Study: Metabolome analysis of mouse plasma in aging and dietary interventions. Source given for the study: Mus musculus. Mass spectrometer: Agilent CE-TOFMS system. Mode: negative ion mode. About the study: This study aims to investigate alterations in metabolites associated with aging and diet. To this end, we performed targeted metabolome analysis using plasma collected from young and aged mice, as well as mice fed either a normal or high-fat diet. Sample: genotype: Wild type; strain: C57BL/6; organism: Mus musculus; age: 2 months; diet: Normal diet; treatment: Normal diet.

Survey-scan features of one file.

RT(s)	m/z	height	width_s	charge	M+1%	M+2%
1244	92.133	9.8e3	24	-	-	-
1244	61.113	2.7e3	4	-	-	-
1245	124.040	1.6e3	7	-	-	-
1246	118.173	2.0e3	5	-	-	-
1246	61.564	1.7e3	5	-	-	-
1246	60.555	3.9e3	5	-	-	-
1247	62.030	2.4e3	9	-	-	-
1247	118.927	1.8e3	3	-	-	-
1247	144.991	1.8e3	3	-	-	-
1248	60.994	1.9e4	39	-	-	-
1248	59.932	7.6e3	7	-	-	-
1248	121.240	2.2e3	10	-	-	-
1248	137.047	2.1e3	85	-	-	-
1248	61.400	1.9e3	7	-	-	-
1248	342.087	1.6e3	19	-	-	-
1248	58.718	4.1e3	6	-	-	-
1250	92.147	9.6e3	9	-	-	-
1250	121.202	2.3e3	6	-	-	-
1250	123.990	1.8e3	4	-	-	-
1250	118.965	1.6e3	8	-	-	-
1252	120.377	4.7e3	6	-	-	-
1252	59.983	1.5e4	7	-	-	-
1252	118.293	2.0e3	7	-	-	-
1252	61.623	1.7e3	7	-	-	-
1253	59.608	1.7e4	5	-	-	-
1253	60.093	1.0e4	100	-	-	-
1253	58.776	4.2e3	7	-	-	-
1253	61.509	1.8e3	9	-	-	-
1253	121.682	1.6e3	5	-	-	-
1254	61.135	2.6e3	7	-	-	-
1254	120.971	2.4e3	7	-	-	-
1254	123.994	1.7e3	4	-	-	-
1255	60.166	6.7e3	9	-	-	-
1255	120.243	5.7e3	7	-	-	-
1255	120.421	4.5e3	5	-	-	-
1255	60.949	2.4e3	5	-	-	-
1255	106.021	2.0e3	9	-	-	-
1256	121.586	1.6e3	9	-	-	-
1256	60.790	3.0e3	9	-	-	-
1258	92.549	1.7e3	6	-	-	-
1259	61.527	1.7e3	5	-	-	-
1260	60.211	6.2e3	6	-	-	-
1260	307.119	3.4e3	11	-	-	-
1260	77.023	2.4e3	5	-	-	-
1260	118.400	2.0e3	5	-	-	-
1260	134.047	2.3e3	7	-	-	-
1260	61.628	1.7e3	5	-	-	-
1261	58.972	4.4e3	7	-	-	-
1262	60.324	5.2e3	6	-	-	-
1262	60.184	6.5e3	7	-	-	-
1262	120.453	4.4e3	5	-	-	-
1262	60.455	4.3e3	5	-	-	-
1263	121.612	1.6e3	5	-	-	-
1264	121.368	2.0e3	10	-	-	-
1264	60.854	2.7e3	7	-	-	-
1264	121.656	1.6e3	6	-	-	-
1265	120.421	4.4e3	3	-	-	-
1265	118.603	1.7e3	3	-	-	-
1266	92.191	4.4e3	3	-	-	-
1266	144.996	1.8e3	29	-	-	-
1267	60.166	7.1e3	7	-	-	-
1267	120.875	2.7e3	6	-	-	-
1268	117.947	1.6e3	5	-	-	-
1269	120.275	5.4e3	5	-	-	-
1269	120.607	3.3e3	5	-	-	-
1270	59.842	8.9e3	4	-	-	-
1270	60.636	3.4e3	5	-	-	-
1270	123.990	2.1e3	15	-	-	-
1270	92.162	5.3e3	8	-	-	-
1271	118.160	2.0e3	5	-	-	-
1271	61.436	1.9e3	5	-	-	-
1271	118.857	1.7e3	3	-	-	-
1272	59.983	1.5e4	6	-	-	-
1272	60.872	2.6e3	5	-	-	-
1272	62.024	2.3e3	7	-	-	-
1272	61.628	1.6e3	5	-	-	-
1272	121.278	2.3e3	16	-	-	-
1272	77.022	1.7e3	11	-	-	-
1272	61.550	1.7e3	6	-	-	-
1273	60.360	4.9e3	7	-	-	-
1273	58.946	4.6e3	4	-	-	-
1273	58.651	3.6e3	4	-	-	-
1273	682.022	1.7e3	17	-	-	-
1274	120.575	3.4e3	7	-	-	-
1275	124.035	1.8e3	27	-	-	-
1276	60.166	6.9e3	9	-	-	-
1276	92.263	3.6e3	7	-	-	-
1276	118.413	2.0e3	5	-	-	-
1277	59.671	1.4e4	6	-	-	-
1277	58.673	4.3e3	7	-	-	-
1277	120.472	4.1e3	4	-	-	-
1277	92.425	2.2e3	9	-	-	-
1278	120.173	7.5e3	13	-	-	-
1278	144.991	1.8e3	3	-	-	-
1278	120.498	3.7e3	6	-	-	-
1279	194.984	1.9e3	7	-	-	-
1279	106.025	1.8e3	9	-	-	-
1279	123.994	1.7e3	5	-	-	-
1280	60.437	4.3e3	4	-	-	-
1280	120.869	2.5e3	8	-	-	-
1280	118.230	1.9e3	5	-	-	-
1282	59.540	1.9e4	6	-	-	-
1282	92.191	4.3e3	14	-	-	-
1282	120.971	2.3e3	3	-	-	-
1283	59.983	1.5e4	4	-	-	-
1283	92.218	4.1e3	5	-	-	-
1283	106.021	1.6e3	43	-	-	-
1284	119.777	9.7e3	7	-	-	-
1284	60.247	5.7e3	4	-	-	-
1284	61.354	2.0e3	7	-	-	-
1285	120.665	3.1e3	5	-	-	-
1285	118.426	1.9e3	5	-	-	-
1285	682.026	1.8e3	13	-	-	-
1286	92.369	2.6e3	5	-	-	-
1286	61.719	1.6e3	5	-	-	-
1286	120.881	2.7e3	5	-	-	-
1287	118.571	1.9e3	3	-	-	-
1287	92.560	1.7e3	3	-	-	-
1288	119.516	1.7e4	6	-	-	-
1288	123.989	1.9e3	13	-	-	-
1288	121.683	1.5e3	7	-	-	-
1289	119.988	6.3e3	5	-	-	-
1289	60.202	6.2e3	4	-	-	-
1289	58.807	4.0e3	11	-	-	-
1289	77.996	3.6e3	144	-	-	-
1289	118.641	1.7e3	7	-	-	-
1290	60.754	3.1e3	6	-	-	-
1290	121.143	2.7e3	9	-	-	-
1290	58.461	1.5e3	4	-	-	-
1290	60.238	6.0e3	14	-	-	-
1290	60.663	3.5e3	3	-	-	-
1290	121.650	1.7e3	13	-	-	-
1291	121.444	2.0e3	6	-	-	-
1292	60.627	3.3e3	7	-	-	-
1292	120.740	3.0e3	5	-	-	-
1292	118.514	2.0e3	6	-	-	-
1293	92.162	4.9e3	5	-	-	-
1293	118.223	1.9e3	4	-	-	-
1294	60.184	6.6e3	5	-	-	-
1294	122.046	2.6e3	5	-	-	-
1294	61.190	2.3e3	6	-	-	-
1294	59.983	1.5e4	7	-	-	-
1294	118.337	2.0e3	7	-	-	-
1294	77.023	1.7e3	8	-	-	-
1295	94.015	4.4e3	259	-	-	-
1295	120.849	2.8e3	6	-	-	-
1295	118.300	2.0e3	5	-	-	-
1296	62.028	2.4e3	3	-	-	-
1296	124.035	1.9e3	14	-	-	-
1296	59.891	8.4e3	7	-	-	-
1296	60.927	2.4e3	5	-	-	-
1297	59.860	8.5e3	4	-	-	-
1297	120.210	6.1e3	6	-	-	-
1297	120.306	5.2e3	5	-	-	-
1297	61.308	2.0e3	5	-	-	-
1297	294.982	1.6e3	162	-	-	-
1298	59.979	1.6e4	3	-	-	-
1298	92.369	2.8e3	3	-	-	-
1298	92.162	9.2e3	9	-	-	-
1298	194.988	2.1e3	26	-	-	-
1299	59.653	1.4e4	5	-	-	-
1300	118.324	2.0e3	7	-	-	-
1300	92.537	1.7e3	3	-	-	-
1300	59.983	1.5e4	10	-	-	-
1300	60.207	6.2e3	4	-	-	-
1301	118.413	2.0e3	7	-	-	-
1301	682.021	1.8e3	17	-	-	-
1302	58.941	4.5e3	7	-	-	-
1302	119.923	7.2e3	9	-	-	-
1302	61.367	2.0e3	5	-	-	-
1302	121.560	1.7e3	3	-	-	-
1303	120.173	7.7e3	21	-	-	-
1303	144.996	1.9e3	11	-	-	-
1303	194.984	1.9e3	9	-	-	-
1304	106.025	1.9e3	6	-	-	-
1304	118.964	1.8e3	4	-	-	-
1304	121.343	2.1e3	5	-	-	-
1305	92.133	1.0e4	47	-	-	-
1306	59.950	7.6e3	8	-	-	-
1306	61.778	1.5e3	5	-	-	-
1306	144.991	1.7e3	5	-	-	-
1308	60.998	1.9e4	24	-	-	-
1308	60.184	6.5e3	10	-	-	-
1308	118.933	1.8e3	7	-	-	-
1308	120.658	3.3e3	5	-	-	-
1308	92.313	3.1e3	7	-	-	-
1309	121.240	2.2e3	9	-	-	-
1309	118.654	1.7e3	12	-	-	-
1310	61.090	3.2e3	15	-	-	-
1310	60.636	3.4e3	8	-	-	-
1311	121.188	2.5e3	5	-	-	-
1311	118.022	1.6e3	4	-	-	-
1312	120.702	3.1e3	7	-	-	-
1312	58.941	4.8e3	18	-	-	-
1312	60.582	3.6e3	5	-	-	-
1312	121.438	1.8e3	4	-	-	-
1313	59.819	9.6e3	6	-	-	-
1313	60.818	2.8e3	7	-	-	-
1313	121.137	2.6e3	5	-	-	-
1313	137.043	1.6e3	3	-	-	-
1314	59.846	9.3e3	7	-	-	-
1314	121.740	1.6e3	4	-	-	-
1314	60.283	5.4e3	4	-	-	-
1315	119.937	6.8e3	6	-	-	-
1315	58.861	4.0e3	5	-	-	-
1315	118.236	2.1e3	5	-	-	-
1316	60.166	6.6e3	5	-	-	-
1316	120.524	3.8e3	4	-	-	-
1316	118.388	1.8e3	5	-	-	-
1318	118.565	1.9e3	6	-	-	-
1319	118.635	1.8e3	5	-	-	-
1320	119.479	1.8e4	8	-	-	-
1320	120.965	2.4e3	7	-	-	-
1320	194.984	2.1e3	9	-	-	-
1321	58.629	3.6e3	7	-	-	-
1321	60.958	2.4e3	7	-	-	-
1321	194.988	1.8e3	9	-	-	-
1321	118.933	1.8e3	5	-	-	-
1322	119.988	6.3e3	7	-	-	-
1322	58.651	3.7e3	4	-	-	-
1322	61.167	2.4e3	5	-	-	-
1323	58.901	4.0e3	6	-	-	-
1323	121.265	2.2e3	4	-	-	-
1323	120.536	3.8e3	5	-	-	-
1323	144.991	2.0e3	13	-	-	-
1324	92.213	4.4e3	11	-	-	-
1324	92.403	2.4e3	10	-	-	-
1325	59.983	1.5e4	26	-	-	-
1325	60.664	3.3e3	8	-	-	-
1325	58.829	4.1e3	6	-	-	-
1326	118.154	2.1e3	6	-	-	-
1327	60.166	7.1e3	8	-	-	-
1327	60.184	6.7e3	7	-	-	-
1327	60.564	3.5e3	7	-	-	-
1327	60.722	3.2e3	6	-	-	-
1327	118.122	1.9e3	9	-	-	-
1328	137.048	1.8e3	21	-	-	-
1328	106.021	1.7e3	18	-	-	-
1329	59.979	1.5e4	10	-	-	-
1329	61.345	2.0e3	9	-	-	-
1329	92.147	9.6e3	9	-	-	-
1329	118.318	1.9e3	6	-	-	-
1330	60.994	1.8e4	9	-	-	-
1331	121.266	2.2e3	6	-	-	-
1331	92.228	4.3e3	5	-	-	-
1331	61.299	2.1e3	7	-	-	-
1331	123.990	2.0e3	25	-	-	-
1331	118.016	1.8e3	7	-	-	-
1332	60.998	1.9e4	6	-	-	-
1332	61.463	2.0e3	16	-	-	-
1333	144.996	1.7e3	8	-	-	-
1335	59.747	1.1e4	3	-	-	-
1335	120.173	7.6e3	11	-	-	-
1335	121.535	1.6e3	5	-	-	-
1335	120.281	5.4e3	5	-	-	-
1335	58.910	3.9e3	5	-	-	-
1336	119.516	1.7e4	7	-	-	-
1336	60.496	4.1e3	3	-	-	-
1336	118.762	1.7e3	5	-	-	-
1337	120.211	6.2e3	6	-	-	-
1337	60.184	6.8e3	7	-	-	-
1337	118.965	1.8e3	6	-	-	-
1337	118.717	1.8e3	5	-	-	-
1338	118.243	2.0e3	6	-	-	-
1339	119.479	1.9e4	3	-	-	-
1339	92.336	2.8e3	4	-	-	-
1339	118.337	2.2e3	4	-	-	-
1340	118.016	1.9e3	10	-	-	-
1341	59.568	1.8e4	8	-	-	-
1341	58.967	4.3e3	7	-	-	-
1341	60.936	2.5e3	5	-	-	-
1341	121.188	2.4e3	10	-	-	-
1341	91.035	1.7e3	7	-	-	-
1341	58.642	3.8e3	3	-	-	-
1341	118.629	1.7e3	7	-	-	-
1343	60.564	3.7e3	5	-	-	-
1343	60.899	2.7e3	5	-	-	-
1344	59.983	1.4e4	5	-	-	-
1344	194.988	1.7e3	7	-	-	-
1346	119.562	1.7e4	6	-	-	-
1347	106.022	1.7e3	23	-	-	-
1347	58.972	4.2e3	5	-	-	-
1347	118.540	1.9e3	5	-	-	-
1347	123.993	1.8e3	7	-	-	-
1347	61.673	1.6e3	6	-	-	-
1348	60.148	7.2e3	8	-	-	-
1348	60.166	6.8e3	18	-	-	-
1348	60.423	4.4e3	5	-	-	-
1349	121.137	2.7e3	7	-	-	-
1349	120.690	3.2e3	5	-	-	-
1349	60.768	3.0e3	6	-	-	-
1349	121.535	1.8e3	5	-	-	-
1349	121.727	1.6e3	4	-	-	-
1350	120.358	4.9e3	7	-	-	-
1350	121.240	2.3e3	7	-	-	-
1350	118.123	2.1e3	7	-	-	-
1351	61.783	1.6e3	5	-	-	-
1351	92.133	9.7e3	14	-	-	-
1351	144.996	1.8e3	58	-	-	-
1352	91.035	1.8e3	5	-	-	-
1353	60.749	3.2e3	7	-	-	-
1353	118.097	2.0e3	5	-	-	-
1353	121.464	1.8e3	5	-	-	-
1353	61.509	1.7e3	5	-	-	-
1353	121.637	1.6e3	5	-	-	-
1354	58.878	4.1e3	3	-	-	-
1354	121.438	1.8e3	4	-	-	-
1355	60.202	6.4e3	16	-	-	-
1355	118.927	1.9e3	5	-	-	-
1356	58.852	4.2e3	8	-	-	-
1356	60.872	2.7e3	4	-	-	-
1356	118.388	1.9e3	7	-	-	-
1357	60.519	3.9e3	6	-	-	-
1359	119.504	1.8e4	7	-	-	-
1359	61.090	3.1e3	10	-	-	-
1359	60.093	1.0e4	8	-	-	-
1359	120.173	7.5e3	5	-	-	-
1359	118.591	1.8e3	5	-	-	-
1360	92.162	5.4e3	3	-	-	-
1360	60.311	5.4e3	4	-	-	-
1360	60.501	4.0e3	4	-	-	-
1360	123.991	1.9e3	21	-	-	-
1361	60.994	1.9e4	36	-	-	-
1361	77.993	3.7e3	6	-	-	-
1361	117.984	1.7e3	4	-	-	-
1361	59.983	1.5e4	24	-	-	-
1361	92.425	2.5e3	5	-	-	-
1361	118.622	1.8e3	5	-	-	-
1362	58.856	3.9e3	5	-	-	-
1362	120.473	3.9e3	6	-	-	-
1362	144.991	1.9e3	5	-	-	-
1362	124.035	1.8e3	8	-	-	-
1363	121.541	1.7e3	7	-	-	-
1363	120.939	2.5e3	6	-	-	-
1363	121.176	2.5e3	3	-	-	-
1364	92.133	1.0e4	7	-	-	-
1364	92.191	4.3e3	25	-	-	-
1364	120.498	3.9e3	5	-	-	-
1364	58.616	3.5e3	7	-	-	-
1364	77.996	3.5e3	3	-	-	-
1364	61.154	2.4e3	5	-	-	-
1364	121.291	2.0e3	5	-	-	-
1365	119.841	8.4e3	5	-	-	-
1365	194.984	2.1e3	51	-	-	-
1365	92.604	1.6e3	5	-	-	-
1365	120.972	2.5e3	6	-	-	-
1365	94.991	1.6e3	17	-	-	-
1366	119.479	1.9e4	7	-	-	-
1366	682.021	1.9e3	48	-	-	-
1367	120.716	3.1e3	6	-	-	-
1367	61.090	3.1e3	3	-	-	-
1367	120.933	2.4e3	7	-	-	-
1367	118.160	2.3e3	5	-	-	-
1367	61.327	2.0e3	7	-	-	-
1368	59.954	7.4e3	5	-	-	-
1368	120.869	2.8e3	5	-	-	-
1368	134.047	2.2e3	6	-	-	-
1368	118.318	2.0e3	7	-	-	-
1368	118.597	1.8e3	5	-	-	-
1369	61.445	1.9e3	5	-	-	-
1370	77.997	3.7e3	15	-	-	-
1370	121.651	1.6e3	5	-	-	-
1371	120.173	7.3e3	5	-	-	-
1371	60.166	6.9e3	13	-	-	-
1371	60.654	3.2e3	5	-	-	-
1372	59.541	2.0e4	4	-	-	-
1372	59.979	1.5e4	5	-	-	-
1372	92.571	1.6e3	10	-	-	-
1373	120.440	4.2e3	4	-	-	-
1373	120.562	3.7e3	4	-	-	-
1373	118.293	2.0e3	7	-	-	-
1373	118.104	1.9e3	3	-	-	-
1373	119.771	9.5e3	4	-	-	-
1373	120.377	4.8e3	5	-	-	-
1374	60.491	4.0e3	9	-	-	-
1374	92.448	2.2e3	4	-	-	-
1374	118.489	1.8e3	7	-	-	-
1374	118.933	1.7e3	10	-	-	-
1375	121.547	1.6e3	5	-	-	-
1375	61.181	2.6e3	14	-	-	-
1375	134.047	2.3e3	9	-	-	-
1375	61.372	2.2e3	3	-	-	-
1375	61.436	1.9e3	5	-	-	-
1375	123.990	1.8e3	6	-	-	-
1377	92.397	2.4e3	3	-	-	-
1377	117.971	1.6e3	5	-	-	-
1379	58.883	4.0e3	11	-	-	-
1379	92.314	3.0e3	5	-	-	-
1379	92.336	2.8e3	5	-	-	-
1379	92.470	2.1e3	6	-	-	-
1379	118.964	1.7e3	3	-	-	-
1379	60.356	4.8e3	5	-	-	-
1380	58.856	4.4e3	8	-	-	-
1380	61.427	1.9e3	5	-	-	-
1381	61.381	2.0e3	5	-	-	-
1381	92.133	1.0e4	13	-	-	-
1381	137.043	1.9e3	11	-	-	-
1382	59.774	1.1e4	6	-	-	-
1382	59.950	7.3e3	7	-	-	-
1382	120.830	2.7e3	9	-	-	-
